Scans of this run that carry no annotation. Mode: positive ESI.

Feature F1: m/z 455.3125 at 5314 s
242.2932:3 273.1808:4 306.0898:3 313.2711:5 315.2597:19 317.8641:4 325.1968:4 328.2709:3 329.2670:6 341.4242:4 345.0320:4 371.0737:27 381.3580:4 395.1788:11 396.3786:13 397.3836:10 398.2360:7 409.4346:5 411.8093:8 413.4380:5 416.0875:5 417.4067:3 419.3837:7 437.4208:17 438.3877:17 440.3568:4 446.9243:4 455.3081:100

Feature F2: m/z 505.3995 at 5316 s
134.9550:11 148.1014:9 260.1107:9 318.0501:7 332.1973:13 338.1983:7 369.0283:23 373.1644:7 377.1417:6 383.2761:21 408.6964:13 416.3110:7 417.1990:33 423.4608:9 428.2285:7 433.4438:12 446.3378:20 447.2416:35 461.5249:13 463.8833:7 468.1232:10 469.3347:11 478.4297:19 483.2825:22 487.5514:100 488.4315:16 489.1892:27 497.1269:66

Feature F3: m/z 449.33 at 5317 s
99.1274:19 141.0799:100 142.1429:57 148.9923:5 289.2089:26 290.2040:64 291.1991:86 307.2092:7 308.2602:33 309.2599:35 390.2377:4 393.3254:6 431.4557:5 449.3352:7

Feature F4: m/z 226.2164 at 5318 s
58.0631:20 106.0218:4 123.1300:14 142.0739:3 143.0117:3 152.1105:11 166.0998:100 167.1927:23 184.1557:4 185.0964:21 185.9750:11 192.1926:7 194.1552:7 209.1683:35

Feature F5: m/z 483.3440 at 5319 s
171.1459:15 200.0904:7 209.0730:6 213.1187:12 224.0916:6 227.2105:13 228.1069:6 235.2495:6 241.1839:7 283.2349:13 310.2645:6 323.1123:6 329.2425:44 343.2384:22 347.9941:7 365.0892:10 368.1404:9 370.1697:14 394.4147:6 395.7990:10 399.4617:7 423.2216:52 424.3540:18 442.1398:7 447.3512:8 465.3481:65 466.4497:100 471.2892:6

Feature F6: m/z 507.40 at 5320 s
135.8486:35 144.9678:38 151.9053:44 191.1072:100 210.9563:43 238.9838:58 243.0172:81 247.0013:40 263.1781:47 271.0490:59 360.0333:37 373.9404:40 499.1664:42

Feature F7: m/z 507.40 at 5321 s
171.2213:16 225.0133:46 239.1676:20 253.1439:43 265.1036:20 279.2633:16 282.9767:24 321.1565:21 337.2119:15 351.2490:52 371.3021:21 372.3116:17 395.1660:74 396.3633:22 409.2857:26 422.2859:20 431.3488:17 435.2713:25 448.0803:64 449.2442:19 450.4396:29 451.4827:15 452.6534:33 463.2693:18 465.2278:21 489.4565:100 490.3111:59 491.2309:20

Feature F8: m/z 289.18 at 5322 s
88.1177:11 105.0344:9 107.1165:28 114.0265:12 145.0368:7 151.1511:12 155.1242:4 161.1210:8 171.0750:12 175.0858:11 189.1861:10 191.2234:12 205.2311:12 218.0636:4 225.2043:9 227.1551:63 229.2488:100 230.1481:25 231.1108:28 243.1470:5 246.1000:7 247.2247:8 252.0214:7 253.2924:20 255.0248:4 271.1455:47 272.3132:14

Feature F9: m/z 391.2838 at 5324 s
71.0740:13 113.1255:28 149.0345:100 167.0008:22 261.1734:12 279.1508:87

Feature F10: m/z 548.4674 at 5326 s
143.0602:11 179.0391:10 180.2169:12 239.1748:17 264.2886:10 306.2315:17 310.1022:10 348.2493:13 358.3517:9 397.0681:21 412.8750:11 418.3819:16 423.1808:10 434.9522:10 436.3997:10 447.5021:8 448.6834:11 463.2870:33 475.4561:31 476.4327:9 488.2664:10 489.3320:22 490.2493:22 491.3946:11 513.4020:16 530.4644:100 531.3160:97 531.9536:15

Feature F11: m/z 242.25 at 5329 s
130.1073:3 143.0917:67 155.1077:4 164.0799:9 165.0094:5 182.0043:93 183.0988:20 184.1324:100 196.2075:34 199.9745:5 213.1955:6 213.9772:4 224.2130:31 225.2118:15

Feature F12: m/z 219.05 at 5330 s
59.0501:34 135.1396:8 141.0794:30 145.0958:7 156.1844:5 159.0529:68 161.0185:3 174.1988:4 177.9741:100 196.0247:8 201.1596:18 202.1172:9

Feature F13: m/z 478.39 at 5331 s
102.1274:3 167.9933:11 263.9018:4 304.9040:18 322.9145:24 360.8390:24 418.8570:5 419.8527:100

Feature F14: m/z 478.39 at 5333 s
99.0160:7 168.1613:22 235.9974:5 260.2371:16 270.1195:5 279.3066:6 281.1022:9 287.3340:5 308.1956:20 318.2896:6 342.0520:5 343.1772:9 349.3809:8 362.0999:8 390.4010:11 393.4297:7 409.2568:9 418.4466:13 419.4230:9 420.4172:23 423.4278:8 434.7657:10 442.5306:9 443.2032:13 446.2910:7 455.3552:6 460.2722:100 461.3712:88

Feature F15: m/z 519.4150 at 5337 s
97.1150:20 135.1685:13 163.0218:9 197.1812:22 233.2816:10 255.1096:19 297.2630:20 324.1650:9 333.2378:11 346.4130:20 355.1155:13 381.3820:17 385.8571:10 389.1835:13 405.1425:10 428.5015:12 436.4716:15 441.3766:10 445.2921:13 459.3324:34 461.2707:98 467.5208:9 477.6966:10 484.7210:19 501.5425:100 502.3408:21 503.2232:28 510.3824:28

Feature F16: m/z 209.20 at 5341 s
139.0953:9 149.0299:100 167.1263:44 191.0129:72

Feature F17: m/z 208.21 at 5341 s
207.1948:1 208.1359:1 208.1695:19 208.2060:100 208.2455:1

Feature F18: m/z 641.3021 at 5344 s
193.1224:6 211.1585:9 237.2001:10 253.0987:6 267.3220:88 283.2931:23 284.3424:25 287.1899:6 313.2744:9 323.1598:6 326.3504:7 340.1421:34 358.1568:7 361.7644:6 454.4445:6 473.5533:7 482.5442:8 507.5717:5 524.6613:11 552.6113:7 554.3853:7 581.5146:7 583.4048:13 605.4668:16 621.8879:8 622.6848:17 623.6646:67 624.4178:100

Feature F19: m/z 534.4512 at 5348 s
211.2349:5 232.0854:5 309.3768:9 322.8557:4 332.2119:4 357.2158:6 367.2534:3 377.2583:4 388.3201:6 399.0255:4 415.8976:14 416.9993:3 425.1801:4 435.4229:12 437.4127:4 447.5321:10 448.4173:4 452.6838:7 473.9157:28 474.6777:22 476.4984:24 478.4633:4 482.1318:13 492.3461:7 505.7401:5 516.5148:44 517.5010:100 518.4318:29

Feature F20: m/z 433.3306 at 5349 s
85.0700:39 127.0959:66 148.9707:27 167.0192:3 275.0954:100 289.0612:97 293.1382:21 307.1795:27 322.9987:3 415.4553:5 416.3942:7

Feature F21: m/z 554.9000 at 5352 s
297.3029:5 469.4250:14 470.4374:26 494.5417:4 496.7129:3 524.5838:3 536.6332:32 537.8321:100 538.6787:5

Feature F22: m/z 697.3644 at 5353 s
305.3704:45 323.3336:99 337.4072:9 340.0637:10 388.4376:8 417.2606:10 423.4112:10 471.3657:7 485.5647:10 549.5709:11 552.6042:21 559.9715:9 564.4984:7 566.7621:6 567.4080:8 578.4390:6 580.8082:35 581.7988:7 595.4324:6 607.6072:12 637.5620:21 639.0206:14 641.7396:8 661.9396:12 678.0877:17 678.8533:42 679.8243:85 680.4968:100

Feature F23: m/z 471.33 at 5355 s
187.0885:6 195.1760:5 209.0638:7 270.3251:71 271.3264:100 279.1197:6 288.2466:9 288.9290:7 301.2574:14 325.6560:6 330.2688:30 331.1917:46 341.1723:10 343.2686:11 353.1607:8 355.3204:11 359.3199:17 380.2077:5 386.2278:7 387.0398:21 411.1285:28 412.2802:7 413.3199:73 414.2731:9 426.9391:16 429.3119:29 453.5374:31 454.2641:25

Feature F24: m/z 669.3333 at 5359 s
181.2352:8 283.2627:26 284.1019:6 295.1573:100 311.3342:20 340.0690:26 342.2571:5 396.2036:6 426.2861:6 429.2088:4 436.1499:14 529.0083:4 533.0138:6 534.8092:6 537.1765:7 550.8731:12 551.8053:4 552.6682:28 555.1194:4 570.3410:6 595.4694:6 606.5540:4 609.5489:10 611.4171:9 634.8508:5 650.4188:11 651.7165:66 652.5116:84

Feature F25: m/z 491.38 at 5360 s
168.1516:12 205.1703:16 211.0992:7 253.1649:18 255.2191:21 256.2522:10 270.3226:18 290.2328:10 309.1844:7 320.8947:7 323.3946:9 339.2137:7 363.0353:10 379.3453:8 397.1568:13 403.3843:12 407.0960:22 415.2859:8 431.4289:34 432.2846:13 433.1718:20 435.2301:78 437.2610:7 463.4662:7 473.3670:100 474.3659:37 482.3350:14 483.3546:34

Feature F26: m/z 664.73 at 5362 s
352.4233:30 353.3792:7 356.3998:4 551.3851:4 552.3239:14 607.3440:12 608.3638:100 609.2862:5 629.6198:11 646.7336:66 647.7101:46

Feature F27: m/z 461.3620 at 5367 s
99.0729:46 113.0853:8 141.1014:92 149.0814:13 155.1037:68 289.1405:85 303.1226:100 307.2403:50 321.1862:40

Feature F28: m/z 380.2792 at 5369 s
108.0259:51 122.1576:9 126.1346:12 207.0789:9 213.0331:7 219.0367:17 222.0612:21 244.0036:19 253.1086:9 254.1958:32 260.9461:12 287.1823:19 295.3094:49 306.0567:32 313.1534:10 320.3302:40 321.2446:40 322.2588:37 325.1382:25 333.9417:15 335.2692:55 336.3103:18 338.3870:18 339.1788:8 345.3804:15 346.3820:21 362.3758:56 363.3606:100

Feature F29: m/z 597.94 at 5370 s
180.2072:12 221.1590:23 236.1289:29 269.2439:11 313.3702:19 315.3517:14 357.1676:21 369.2628:20 386.8452:18 427.1838:13 439.1577:12 450.2936:26 467.1857:12 469.1236:23 476.0988:16 478.0206:12 481.2049:19 519.5615:17 521.2636:20 523.3947:28 536.4794:18 537.4238:11 538.3444:21 539.4104:24 540.4547:44 579.5554:98 580.4448:100 581.5239:85

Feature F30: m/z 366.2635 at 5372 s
149.0149:6 197.0598:100 219.8105:5 300.1118:5 309.9673:5 324.7237:5 346.1303:5 366.2655:12

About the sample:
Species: Homo sapiens
Instrument: LTQ Orbitrap Velos
Method: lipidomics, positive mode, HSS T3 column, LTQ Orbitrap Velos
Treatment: mock infection
Extract: MPLEx chloroform phase (lipids)
Material: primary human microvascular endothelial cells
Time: 36 h
Dataset: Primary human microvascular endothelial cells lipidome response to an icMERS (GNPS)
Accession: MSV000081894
